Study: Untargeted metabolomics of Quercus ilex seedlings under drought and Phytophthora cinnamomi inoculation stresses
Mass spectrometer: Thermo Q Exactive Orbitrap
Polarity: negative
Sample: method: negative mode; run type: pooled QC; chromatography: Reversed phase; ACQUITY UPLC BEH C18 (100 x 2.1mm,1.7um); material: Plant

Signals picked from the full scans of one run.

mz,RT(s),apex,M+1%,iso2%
254.9263,438,1.2e6,-,-
389.1815,438,8.9e5,19,-
257.0818,439,3.9e6,17,-
371.0744,439,3.7e6,21,-
373.1500,439,3.0e6,-,-
651.1350,439,1.6e6,36,-
515.2127,439,1.4e6,24,-
625.2861,439,7.2e6,36,-
601.2282,439,1.2e6,-,-
623.1402,439,1.0e6,34,-
131.9442,439,1.0e6,-,-
561.2912,439,1.0e6,27,-
441.1377,439,9.5e5,24,-
731.2510,439,8.3e5,33,-
663.2630,440,3.3e6,37,10
693.2482,440,1.0e6,42,-
112.9887,440,2.4e6,-,-
573.1846,440,1.3e6,26,-
611.2704,440,1.1e6,27,-
593.1538,440,6.8e6,36,10
524.1981,440,2.7e6,-,-
551.2700,440,9.1e5,33,-
578.2038,440,7.7e5,25,-
91.0036,441,5.8e6,3,-
461.2025,441,5.5e6,26,-
969.4182,441,3.8e6,47,13
579.1380,441,3.3e6,35,11
112.9815,441,2.7e6,-,-
505.2082,441,2.3e6,29,-
89.0243,441,1.6e6,-,-
167.1079,441,1.4e6,-,-
126.8041,441,1.0e6,-,-
637.1653,441,7.6e5,30,-
643.1827,441,3.9e6,24,-
627.1664,441,2.2e6,-,-
535.2198,441,1.5e6,32,-
339.0927,441,1.3e6,-,-
463.2196,441,9.6e5,22,-
475.2883,441,9.0e5,25,-
407.3013,442,2.1e6,22,-
531.2419,442,1.2e6,32,-
243.1599,442,1.8e6,20,-
463.2547,442,1.1e6,-,-
473.2732,442,1.0e6,35,-
597.2915,442,3.9e6,30,9
577.1597,442,1.2e6,-,-
78.9590,443,1.8e6,-,-
635.3258,443,1.3e6,37,-
469.2290,443,1.2e6,24,-
481.1854,443,1.1e6,23,-
389.1814,443,8.8e5,21,-
445.2073,443,3.6e6,24,-
543.1846,443,1.8e6,24,-
185.1181,443,1.0e6,17,-
489.2343,443,1.7e6,21,9
535.2754,443,1.7e6,-,-
599.2129,443,1.6e6,29,-
333.1375,443,1.5e6,15,-
621.2160,443,1.1e6,40,-
266.9189,443,9.5e5,-,-
567.2431,443,7.6e5,-,-
551.2133,444,1.1e6,-,-
223.0975,444,1.0e6,-,-
535.2008,444,9.3e5,-,-
569.2237,444,9.2e5,35,-
527.2493,444,8.8e5,29,-
233.0851,445,3.3e6,11,-
613.2861,445,1.6e6,38,-
91.0036,446,5.0e6,-,-
510.2172,446,2.8e6,-,-
293.0877,446,2.5e6,14,-
507.2394,446,1.0e6,-,-
545.2001,446,6.7e6,24,5
461.2028,446,6.6e6,21,6
489.2681,446,1.1e6,30,-
421.2805,446,8.2e5,-,-
579.1745,446,6.0e6,30,9
483.2002,446,4.6e6,23,33
565.1593,446,1.8e6,28,17
89.0243,446,1.5e6,-,-
481.1711,446,1.1e6,24,-
406.2889,446,1.0e6,-,-
629.2047,447,1.9e6,-,-
575.2696,447,1.4e6,27,-
613.1878,447,1.2e6,25,-
113.9887,447,8.1e6,-,-
617.3172,447,1.9e6,-,-
627.1685,447,1.9e6,-,-
101.0243,447,1.1e6,-,-
405.2855,447,4.2e6,-,-
647.3281,447,3.6e6,33,9
637.3414,447,1.4e6,-,-
473.2730,447,1.3e6,23,-
367.1159,447,8.9e5,-,-
255.1600,448,1.2e6,-,-
643.2782,448,8.5e5,-,-
633.3488,448,5.3e6,41,12
551.2495,448,4.5e6,33,8
373.1501,448,2.9e6,20,-
291.1213,448,2.1e6,15,-
581.2601,448,1.4e6,38,-
441.1377,448,1.2e6,20,-
445.2441,448,6.4e6,27,-
283.0951,448,1.7e6,8,-
611.3069,448,1.0e6,37,-
685.3797,448,8.8e5,39,-
513.2311,448,2.6e6,-,-
537.2339,448,2.4e6,40,-
509.2390,448,1.7e6,39,-
389.0804,448,1.4e6,13,-
315.0761,448,1.3e6,-,-
597.2916,448,9.3e5,-,-
321.0928,449,7.5e6,15,-
569.3539,449,3.4e6,31,-
305.0769,449,2.1e6,14,-
393.2256,449,2.0e6,21,-
565.2492,449,1.3e6,27,109
297.0765,449,9.7e5,25,-
457.0679,449,7.6e5,-,-
91.0036,449,4.9e6,-,-
655.3331,449,4.0e6,32,10
479.1557,449,2.0e6,27,-
411.0693,449,1.8e6,22,-
593.1299,449,1.4e6,-,-
113.0242,450,1.1e6,-,-
505.2081,450,8.6e5,-,-
113.9887,450,8.2e6,-,-
228.1603,450,1.2e6,-,-
507.2233,450,1.1e6,36,61
553.2656,450,7.9e5,-,-
559.2757,451,2.5e6,-,-
531.2437,451,7.9e5,34,-
577.2863,452,5.1e6,33,6
645.2738,452,1.1e6,30,-
539.2494,453,1.7e6,31,-
611.3069,453,1.6e6,41,12
459.2235,453,1.4e6,30,-
589.2110,453,2.9e6,25,6
267.1236,453,2.5e6,-,-
547.2393,453,1.1e6,30,14
463.2551,453,7.8e5,-,-
112.9813,454,2.7e6,-,-
569.2603,454,9.6e5,45,-
483.2231,454,7.6e5,32,-
505.2291,454,5.3e6,27,-
795.2868,454,8.9e5,49,21
405.2855,454,3.9e6,26,-
473.2730,454,1.2e6,22,-
573.2163,454,9.8e5,27,-
613.1921,454,4.0e6,33,9
225.1131,454,2.5e6,14,-
749.1333,454,2.1e6,39,14
755.1614,454,1.4e6,34,17
501.1614,454,8.5e5,31,-
315.1813,455,8.7e5,17,-
561.2162,455,5.3e6,26,5
599.2343,455,5.3e6,33,7
569.3540,455,3.3e6,34,8
461.2392,455,1.8e6,26,-
667.2216,455,1.1e6,29,-
479.2134,455,1.0e6,24,-
101.9337,456,2.1e6,-,-
637.3416,456,1.0e6,29,-
513.2313,456,9.5e5,30,-
545.2004,456,1.1e6,-,-
675.2286,457,9.2e5,-,-
617.3174,457,2.0e6,31,-
685.3800,457,1.0e6,33,-
267.1237,457,4.3e6,14,-
461.2029,457,1.6e6,-,-
469.2288,458,1.5e6,22,-
445.2442,459,3.0e6,28,-
567.2079,459,1.0e6,32,-
507.2441,459,4.7e6,27,-
711.3959,459,1.1e6,34,-
443.1533,460,5.1e6,24,4
509.1661,460,1.3e6,30,-
575.2496,460,1.3e6,37,-
577.2109,460,1.6e6,27,-
537.2174,460,1.0e6,34,-
509.2233,460,7.9e6,23,12
91.0036,460,5.3e6,3,-
637.2111,460,1.9e6,28,-
563.2349,461,1.3e6,29,-
463.2554,461,9.0e5,29,-
443.2284,461,1.5e6,27,-
549.2549,462,1.4e6,30,53
112.9819,462,2.6e6,-,-
301.1654,462,1.1e6,-,-
613.1913,462,9.7e5,-,-
578.2896,462,9.3e5,21,-
78.9590,463,2.4e6,-,-
447.2228,463,1.5e6,23,-
99.9256,463,8.5e5,-,-
483.1866,463,4.4e6,26,7
209.0817,463,2.0e6,14,-
567.3382,463,1.8e6,28,-
562.2194,463,1.0e6,-,-
495.2349,463,1.0e6,-,-
523.2389,464,1.9e6,24,-
101.9337,464,2.4e6,-,-
755.1615,464,7.8e5,49,-
537.2911,464,7.7e5,35,-
495.1872,465,3.3e6,29,5
315.1812,465,1.5e6,21,-
383.1685,465,1.1e6,-,-
491.2317,465,9.9e5,31,-
405.2855,465,5.3e6,24,-
473.2730,465,3.4e6,24,-
271.1551,465,8.5e5,17,-
435.2241,465,7.8e5,24,-
637.2112,465,1.0e6,34,-
569.2236,466,4.5e6,32,-
269.1758,466,5.6e6,19,-
337.1631,466,8.3e5,-,-
607.2030,466,1.9e6,31,-
429.1739,466,1.8e6,21,-
561.1968,466,1.3e6,29,-
173.1181,466,6.0e6,11,-
241.1057,466,1.3e6,-,-
507.2441,466,1.0e6,32,-
615.3019,467,4.8e6,35,-
659.2707,468,6.1e6,36,10
461.2392,468,4.7e6,22,-
513.2319,468,1.7e6,26,-
529.2263,468,1.7e6,28,-
569.2022,468,1.2e6,34,-
215.1287,468,1.2e6,13,-
597.2915,468,1.2e6,37,-
537.2912,469,7.9e5,-,-
469.2288,470,2.1e6,20,5
601.3227,470,1.2e6,30,-
631.2030,470,1.2e6,33,-
477.1764,470,9.0e5,23,-
567.3382,470,1.8e6,29,-
627.2632,470,1.5e6,34,-
739.1665,471,5.2e6,44,14
853.1597,471,8.1e5,49,-
113.9887,472,8.1e6,-,-
603.3385,472,8.9e5,28,-
221.9466,472,3.0e6,-,-
112.9818,472,2.8e6,-,-
101.9337,472,2.5e6,-,-
216.9283,472,1.2e6,-,-
587.2493,473,9.9e5,37,-
405.2855,473,2.8e6,28,-
507.2441,473,2.3e6,29,-
495.1870,473,1.2e6,28,-
473.2730,473,1.2e6,26,-
601.2288,473,9.7e5,31,-
633.2549,473,8.7e5,44,-
555.2230,474,1.7e6,32,7
615.2444,474,1.8e6,36,-
517.2286,475,2.0e6,28,-
481.2289,476,2.6e6,24,-
791.1437,476,1.6e6,37,12
677.1506,476,3.6e6,38,13
112.9816,476,3.0e6,-,-
101.9337,476,2.6e6,-,-
695.4007,476,1.1e6,44,-
769.1769,476,7.5e5,55,-
513.2312,476,1.4e6,31,-
571.2756,477,9.7e5,37,-
475.2887,477,6.0e6,22,4
577.2863,477,4.1e6,33,8
493.2474,477,1.4e6,31,-
477.2340,477,7.7e5,29,14
567.3383,478,1.7e6,32,-
557.2598,478,9.9e5,27,-
479.1557,478,4.0e6,26,6
577.2648,478,1.4e6,37,-
853.1594,478,8.6e5,51,-
739.1665,478,5.4e6,46,14
101.9337,478,2.3e6,-,-
451.1972,479,4.3e6,26,6
112.9816,479,2.6e6,-,-
91.0036,480,5.0e6,4,-
193.0868,480,1.9e6,14,-
305.0816,480,7.9e5,24,108
101.9336,480,2.4e6,-,-
483.2445,480,1.2e6,20,-
443.2284,480,8.0e5,27,-
797.1720,481,1.3e6,46,15
317.0979,481,1.1e6,16,-
249.1105,481,3.5e6,14,-
183.1389,481,1.4e6,15,-
555.2231,481,1.1e6,39,-
89.0243,482,1.3e6,-,-
551.3432,482,8.1e5,-,-
78.9590,482,2.2e6,-,-
101.9336,482,2.6e6,-,-
549.2547,482,1.5e6,29,-
511.2544,482,1.4e6,-,-
601.3226,483,3.9e6,34,8
475.2888,483,1.6e6,-,-
505.3020,483,7.8e5,23,-
310.1634,483,1.8e6,-,-
113.0247,483,7.7e5,-,-
395.2047,483,1.2e6,23,-
857.4539,483,1.1e6,48,19
385.9384,484,8.4e5,27,-
520.9095,484,5.3e6,10,2
597.1974,484,1.5e6,34,9
739.1665,484,1.3e6,53,13
639.3382,484,8.8e5,42,-
357.2644,485,1.2e6,24,-
112.9816,486,2.8e6,-,-
841.4591,486,1.0e6,57,17
841.1984,486,8.5e5,49,16
763.3883,487,5.4e6,40,11
781.1771,487,1.4e6,48,16
781.3470,487,1.2e6,55,24
539.2496,487,8.3e5,29,-
495.2446,487,8.0e5,25,-
599.3071,487,7.7e5,35,-
144.9233,488,2.4e6,-,-
99.9256,488,9.8e5,-,-
445.2442,489,5.9e6,24,3
91.0037,489,3.7e6,-,-
513.2313,489,7.9e5,22,-
561.2914,490,1.0e6,30,-
78.9590,490,2.1e6,-,-
101.9337,491,2.6e6,-,-
89.0243,491,1.3e6,-,-
669.3854,491,8.4e5,40,-
543.2808,491,1.1e6,32,-
909.4464,492,1.6e6,48,17
251.1286,492,1.1e6,21,-
173.1181,492,8.1e5,-,-
565.2861,492,7.6e5,28,-
841.4589,492,6.5e6,52,16
895.1700,492,1.5e6,42,-
89.0243,493,1.4e6,-,-
621.3466,493,7.6e5,-,-
553.3591,493,2.9e6,31,6
443.2285,493,2.1e6,25,-
477.2127,494,1.0e6,31,-
559.2756,495,3.4e6,33,-
405.2855,495,3.7e6,25,-
473.2729,495,1.1e6,27,-
711.3956,496,2.6e6,39,10
695.4007,496,1.6e6,50,14
112.9820,496,3.2e6,-,-
112.9816,497,3.2e6,-,-
601.3227,497,1.2e6,35,-
78.9590,497,2.2e6,-,-
112.9820,498,3.0e6,-,-
78.9590,498,2.1e6,-,-
399.2361,498,1.7e6,22,-
118.9266,499,7.5e5,-,-
553.3592,500,3.1e6,34,-
229.1443,500,9.8e5,-,-
551.3433,500,2.5e6,30,-
761.3727,500,2.3e6,48,-
621.3468,500,9.2e5,-,-
329.2331,500,7.2e6,20,-
693.3850,500,5.1e6,43,-
397.2204,500,1.0e6,22,-
481.1713,501,7.5e5,23,-
781.3470,501,2.0e6,55,18
579.3019,501,1.8e6,37,-
747.3723,501,1.2e6,43,11
831.3762,501,9.1e5,38,-
685.3721,501,9.1e5,35,32
77.2695,501,8.5e5,-,-
327.2174,502,1.1e6,19,-
405.2855,503,3.7e6,24,-
473.2730,503,1.2e6,24,-
113.0251,503,7.7e5,-,-
89.0243,503,1.3e6,-,-
101.9337,504,3.0e6,-,-
839.1825,504,9.5e5,49,-
535.2390,504,1.0e6,25,-
483.2445,504,8.4e5,23,-
99.9256,505,9.4e5,-,-
102.9567,506,1.2e6,-,-
78.9590,506,2.4e6,-,-
447.2601,506,9.5e5,28,-
227.1652,507,2.8e6,14,-
621.3466,507,9.8e5,28,-
553.3592,507,3.5e6,32,6
115.9205,508,4.4e6,-,-
239.1288,508,3.4e6,14,-
857.4538,508,1.2e6,51,18
445.2442,509,2.5e6,22,-
89.0243,509,1.4e6,-,-
112.9816,509,2.8e6,-,-
577.2863,510,3.9e6,31,-
115.9205,510,4.9e6,-,-
101.9337,510,3.2e6,-,-
287.2226,510,3.0e6,18,-
579.3026,511,8.2e5,33,-
389.2907,511,1.2e6,31,-
239.0772,511,7.9e5,-,-
91.0037,513,3.8e6,-,-
89.0243,513,1.3e6,-,-
78.9590,513,2.2e6,-,-
551.3433,513,5.9e6,30,-
619.3309,513,1.5e6,31,-
857.4538,513,9.8e5,48,20
